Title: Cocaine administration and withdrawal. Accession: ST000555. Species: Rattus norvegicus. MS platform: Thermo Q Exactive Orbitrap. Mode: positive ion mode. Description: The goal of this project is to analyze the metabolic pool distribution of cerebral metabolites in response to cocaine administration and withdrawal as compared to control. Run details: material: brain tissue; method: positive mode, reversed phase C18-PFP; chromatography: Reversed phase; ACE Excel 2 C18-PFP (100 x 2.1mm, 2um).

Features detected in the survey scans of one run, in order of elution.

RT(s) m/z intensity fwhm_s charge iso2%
163 770.2 4.8e4 2 - -
163 645.6 4.8e4 2 - -
163 949.1 4.4e4 3 - -
163 674.8 4.3e4 3 - -
163 994.6 4.2e4 2 - -
163 967.4 3.8e4 2 - -
163 794.6 3.5e4 3 - -
163 333.9 3.4e4 3 - -
163 846.9 3.2e4 3 - -
163 462.9 3.2e4 3 - -
163 946.4 3.1e4 2 - -
163 350.9 1.1e5 2 1 30
163 722.2 6.5e4 2 - -
163 958.3 6.3e4 4 1 -
163 369.0 5.1e4 2 - -
163 856.0 5.0e4 4 - -
163 895.9 4.8e4 3 - -
163 909.2 4.8e4 2 - -
163 330.9 4.7e4 4 - -
163 533.8 4.6e4 2 - -
163 866.8 4.4e4 2 - -
163 805.3 3.9e4 2 1 -
163 511.6 3.7e4 2 - -
163 343.3 3.7e4 4 - -
164 466.3 6.2e4 3 - -
164 332.9 5.6e4 2 - -
164 761.0 3.7e4 4 - -
164 858.3 3.3e4 2 1 -
164 384.1 3.1e4 4 - -
164 705.1 6.2e4 3 - -
164 876.7 4.9e4 4 - -
164 704.0 4.1e4 2 - -
164 928.8 4.0e4 1 1 -
164 349.8 3.4e4 3 - -
164 260.2 3.2e4 2 - -
164 380.0 3.1e4 5 - -
164 837.3 1.0e5 2 - -
164 182.1 4.2e4 8 - -
164 748.2 4.1e4 1 - -
164 558.3 4.0e4 5 - -
164 736.3 3.7e4 3 - -
164 626.2 3.6e4 4 - -
164 569.1 3.5e4 5 - -
164 659.2 3.1e4 3 - -
164 999.7 3.1e4 4 - -
165 670.4 1.2e5 4 - -
165 438.0 1.2e5 3 - -
165 662.3 8.7e4 2 1 -
165 865.8 8.6e4 3 - -
165 947.3 7.1e4 3 1 -
165 697.2 4.9e4 3 - -
165 577.6 4.4e4 4 - -
165 650.3 3.9e4 2 - -
165 706.8 3.8e4 4 - -
165 720.4 3.8e4 5 - -
165 892.4 3.6e4 4 - -
165 865.4 8.5e4 2 - -
165 536.2 6.6e4 3 - -
165 562.3 6.1e4 5 - -
165 543.6 5.5e4 2 - -
165 730.2 5.1e4 1 - -
165 647.7 5.0e4 2 - -
165 906.8 4.6e4 5 1 -
165 676.7 4.5e4 2 - -
165 681.4 4.4e4 2 - -
165 680.6 4.4e4 2 - -
165 407.2 4.3e4 4 - -
165 658.7 4.2e4 4 - -
165 753.4 4.0e4 5 - -
165 573.6 4.0e4 3 - -
165 724.1 3.9e4 3 - -
165 667.4 3.6e4 2 - -
165 692.8 1.1e5 3 - -
165 837.0 8.8e4 5 - -
165 815.3 7.6e4 4 - -
165 893.6 5.3e4 4 - -
165 698.5 4.6e4 3 - -
165 883.0 4.5e4 3 - -
165 902.2 4.1e4 4 - -
165 717.1 3.6e4 3 - -
165 863.9 3.4e4 5 - -
165 887.9 3.4e4 3 - -
166 503.5 8.1e4 3 - -
166 373.2 4.6e4 2 - -
166 564.4 4.3e4 4 1 -
166 619.0 4.0e4 3 - -
166 537.0 3.9e4 4 - -
166 873.3 3.6e4 4 - -
166 396.6 3.6e4 3 - -
166 955.2 3.4e4 2 - -
166 557.6 3.4e4 4 - -
166 831.6 3.3e4 4 - -
166 660.3 1.3e5 3 1 -
166 561.7 5.1e4 2 - -
166 618.5 5.1e4 2 - -
166 267.2 4.4e4 4 - -
166 518.1 4.2e4 2 - -
166 334.2 4.1e4 2 - -
166 836.5 4.1e4 3 - -
166 592.8 3.4e4 2 - -
166 792.5 3.3e4 2 - -
166 730.7 3.0e4 2 - -
167 238.1 1.3e5 2 1 -
167 301.3 6.7e4 4 - -
167 240.2 5.7e4 2 - -
167 618.1 5.6e4 4 - -
167 323.3 4.6e4 2 - -
167 302.3 4.2e4 2 - -
167 531.3 3.6e4 3 - -
167 842.2 3.5e4 3 - -
167 635.5 3.1e4 2 - -
167 178.1 1.2e5 2 - -
167 161.1 8.3e4 3 - -
167 248.2 5.0e4 2 - -
167 827.5 3.4e4 4 - -
167 179.2 3.3e4 12 - -
167 942.8 3.2e4 4 - -
168 742.8 1.2e5 2 1 -
168 928.4 5.4e4 5 - -
168 927.7 5.3e4 2 - -
168 824.5 4.7e4 3 1 -
168 493.6 1.2e5 3 1 -
168 531.7 6.7e4 2 - -
168 619.5 5.8e4 2 - -
168 753.1 5.5e4 3 - -
168 629.5 3.6e4 6 - -
168 624.6 3.4e4 3 - -
168 536.1 8.1e4 4 - -
168 803.1 5.1e4 4 - -
168 371.2 4.7e4 3 - -
168 745.7 4.3e4 5 - -
168 321.4 4.1e4 2 - -
168 848.1 3.3e4 3 - -
168 757.9 3.1e4 6 - -
169 563.7 1.1e5 3 1 -
169 986.6 1.0e5 4 - -
169 693.4 6.5e4 4 - -
169 600.8 5.9e4 2 - -
169 873.9 5.6e4 3 - -
169 869.4 5.4e4 3 - -
169 630.3 5.2e4 3 - -
169 714.3 5.0e4 2 - -
169 979.2 4.6e4 2 - -
169 755.3 4.4e4 2 - -
169 860.2 4.2e4 2 - -
169 620.1 3.9e4 3 - -
169 872.9 3.7e4 7 - -
169 929.7 3.6e4 3 - -
169 402.3 3.3e4 3 - -
169 610.0 3.0e4 7 - -
169 149.1 1.1e5 9 - -
169 522.0 9.9e4 3 - -
169 728.0 6.7e4 2 - -
169 665.2 6.1e4 3 - -
169 803.6 5.8e4 3 - -
169 767.8 5.6e4 3 - -
169 257.2 5.4e4 4 - -
169 430.3 5.3e4 3 - -
169 750.7 5.3e4 4 - -
169 839.4 5.1e4 2 1 -
169 882.7 5.0e4 3 - -
169 393.6 4.9e4 3 1 -
169 982.7 3.7e4 4 - -
169 763.8 3.2e4 6 - -
170 727.4 1.5e5 2 - -
170 550.3 1.2e5 4 - -
170 340.3 9.6e4 2 1 -
170 574.6 9.6e4 3 1 -
170 648.1 9.0e4 3 - -
170 733.3 8.8e4 4 1 -
170 207.0 6.8e4 2 - -
170 556.5 6.2e4 2 - -
170 873.5 5.6e4 3 - -
170 871.6 5.2e4 3 - -
170 454.3 5.0e4 4 1 -
170 762.0 5.0e4 3 1 -
170 512.3 4.3e4 2 - -
170 668.7 3.9e4 2 - -
170 757.3 3.4e4 4 - -
170 842.8 3.3e4 7 - -
170 981.4 3.2e4 7 - -
170 768.6 9.0e4 2 - -
170 95.6 8.5e4 2 - -
170 673.6 8.3e4 4 - -
170 271.1 8.0e4 2 - -
170 950.1 6.2e4 3 - -
170 332.1 5.7e4 2 - -
170 524.3 4.8e4 3 - -
170 561.2 4.4e4 5 - -
170 333.2 4.4e4 3 - -
170 216.2 4.0e4 10 - -
170 974.9 3.5e4 4 - -
170 830.8 3.4e4 3 - -
170 869.6 3.4e4 8 - -
170 673.2 1.4e5 3 - -
170 339.3 8.6e4 3 - -
170 605.3 8.6e4 3 - -
170 486.4 5.6e4 4 - -
170 709.7 5.3e4 4 - -
170 881.9 4.5e4 1 - -
